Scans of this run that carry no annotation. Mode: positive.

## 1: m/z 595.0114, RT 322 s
| mass/charge | Intensity |
| :-: | :-: |
| 77.0660 | 4 |
| 142.0214 | 3 |
| 307.0023 | 14 |
| 308.2296 | 3 |
| 308.2598 | 5 |
| 308.2874 | 3 |
| 308.9997 | 100 |
| 310.9974 | 12 |

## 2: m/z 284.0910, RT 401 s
| mass/charge | Intensity |
| :-: | :-: |
| 77.0815 | 7 |
| 77.0868 | 8 |
| 77.0909 | 9 |
| 77.0946 | 6 |
| 117.0704 | 12 |
| 143.0851 | 7 |
| 194.8660 | 4 |
| 284.0919 | 100 |

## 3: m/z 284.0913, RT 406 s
| mass/charge | Intensity |
| :-: | :-: |
| 77.0918 | 7 |
| 77.0974 | 8 |
| 77.1021 | 5 |
| 77.1059 | 6 |
| 141.0622 | 4 |
| 143.0857 | 4 |
| 197.0779 | 4 |
| 204.2510 | 4 |
| 266.0814 | 10 |
| 284.0919 | 100 |

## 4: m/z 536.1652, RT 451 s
| mass/charge | Intensity |
| :-: | :-: |
| 91.0579 | 9 |
| 149.0451 | 20 |
| 167.0554 | 23 |
| 239.0940 | 9 |
| 281.0503 | 19 |
| 283.0301 | 7 |
| 299.0618 | 100 |
| 344.9767 | 15 |
| 359.0274 | 11 |
| 415.0373 | 16 |

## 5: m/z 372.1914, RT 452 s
| mass/charge | Intensity |
| :-: | :-: |
| 268.0968 | 100 |
| 286.1074 | 28 |
| 314.1385 | 20 |

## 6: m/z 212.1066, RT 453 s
| mass/charge | Intensity |
| :-: | :-: |
| 88.9531 | 13 |
| 93.9393 | 5 |
| 184.1128 | 13 |
| 212.1071 | 100 |

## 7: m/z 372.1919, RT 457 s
| mass/charge | Intensity |
| :-: | :-: |
| 268.0968 | 100 |
| 286.1074 | 41 |
| 314.1386 | 24 |

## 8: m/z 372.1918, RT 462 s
| mass/charge | Intensity |
| :-: | :-: |
| 268.0968 | 100 |
| 286.1075 | 42 |
| 314.1383 | 22 |

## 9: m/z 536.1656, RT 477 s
| mass/charge | Intensity |
| :-: | :-: |
| 91.0580 | 13 |
| 149.0451 | 21 |
| 167.0556 | 25 |
| 281.0509 | 21 |
| 283.0293 | 7 |
| 299.0620 | 100 |
| 344.9767 | 16 |
| 359.0275 | 7 |
| 415.0366 | 15 |
| 503.1061 | 7 |

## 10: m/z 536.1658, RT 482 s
| mass/charge | Intensity |
| :-: | :-: |
| 91.0580 | 10 |
| 149.0449 | 22 |
| 167.0555 | 23 |
| 281.0505 | 20 |
| 283.0310 | 7 |
| 299.0617 | 100 |
| 344.9756 | 15 |
| 359.0276 | 10 |
| 415.0364 | 11 |
| 503.1096 | 6 |

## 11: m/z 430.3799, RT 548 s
| mass/charge | Intensity |
| :-: | :-: |
| 77.0982 | 3 |
| 77.1023 | 4 |
| 136.0883 | 5 |
| 164.0834 | 37 |
| 165.0912 | 84 |
| 166.0950 | 7 |
| 205.1231 | 11 |
| 308.3351 | 4 |
| 430.3804 | 100 |

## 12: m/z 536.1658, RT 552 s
| mass/charge | Intensity |
| :-: | :-: |
| 91.0579 | 11 |
| 149.0452 | 22 |
| 167.0555 | 26 |
| 239.0947 | 8 |
| 281.0509 | 23 |
| 283.0293 | 7 |
| 299.0616 | 100 |
| 344.9759 | 17 |
| 359.0309 | 7 |
| 415.0349 | 16 |

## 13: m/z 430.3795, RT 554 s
| mass/charge | Intensity |
| :-: | :-: |
| 77.1005 | 3 |
| 77.1047 | 4 |
| 136.0884 | 4 |
| 163.1122 | 4 |
| 164.0833 | 41 |
| 165.0911 | 100 |
| 166.0951 | 10 |
| 205.1227 | 11 |
| 308.3777 | 5 |
| 430.3804 | 98 |

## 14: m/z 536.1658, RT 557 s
| mass/charge | Intensity |
| :-: | :-: |
| 91.0580 | 11 |
| 149.0450 | 22 |
| 167.0555 | 24 |
| 239.0951 | 8 |
| 281.0510 | 21 |
| 283.0305 | 7 |
| 299.0618 | 100 |
| 344.9766 | 15 |
| 359.0286 | 9 |
| 415.0370 | 14 |

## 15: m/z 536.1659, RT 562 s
| mass/charge | Intensity |
| :-: | :-: |
| 91.0580 | 9 |
| 149.0451 | 21 |
| 167.0556 | 23 |
| 239.0951 | 7 |
| 281.0512 | 21 |
| 283.0307 | 6 |
| 299.0619 | 100 |
| 344.9767 | 16 |
| 359.0287 | 9 |
| 415.0370 | 13 |

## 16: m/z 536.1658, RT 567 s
| mass/charge | Intensity |
| :-: | :-: |
| 91.0580 | 12 |
| 149.0450 | 21 |
| 167.0555 | 24 |
| 239.0949 | 6 |
| 281.0511 | 20 |
| 283.0304 | 6 |
| 299.0618 | 100 |
| 344.9767 | 14 |
| 359.0286 | 9 |
| 415.0374 | 14 |

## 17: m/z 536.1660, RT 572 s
| mass/charge | Intensity |
| :-: | :-: |
| 91.0579 | 11 |
| 149.0450 | 23 |
| 167.0555 | 23 |
| 239.0947 | 7 |
| 281.0511 | 21 |
| 283.0304 | 7 |
| 299.0618 | 100 |
| 344.9765 | 16 |
| 359.0281 | 8 |
| 415.0367 | 13 |

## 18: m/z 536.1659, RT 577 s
| mass/charge | Intensity |
| :-: | :-: |
| 91.0579 | 10 |
| 149.0450 | 22 |
| 167.0555 | 23 |
| 239.0956 | 8 |
| 281.0512 | 20 |
| 283.0306 | 7 |
| 299.0618 | 100 |
| 344.9763 | 18 |
| 359.0287 | 9 |
| 415.0367 | 13 |

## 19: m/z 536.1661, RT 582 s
| mass/charge | Intensity |
| :-: | :-: |
| 91.0580 | 9 |
| 149.0449 | 19 |
| 167.0554 | 22 |
| 239.0952 | 7 |
| 281.0512 | 20 |
| 283.0306 | 6 |
| 299.0617 | 100 |
| 344.9760 | 16 |
| 359.0284 | 9 |
| 415.0368 | 15 |

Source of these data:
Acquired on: Q Exactive
Sample: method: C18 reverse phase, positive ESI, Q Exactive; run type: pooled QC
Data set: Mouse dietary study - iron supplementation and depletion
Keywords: Dietary study, iron, metals
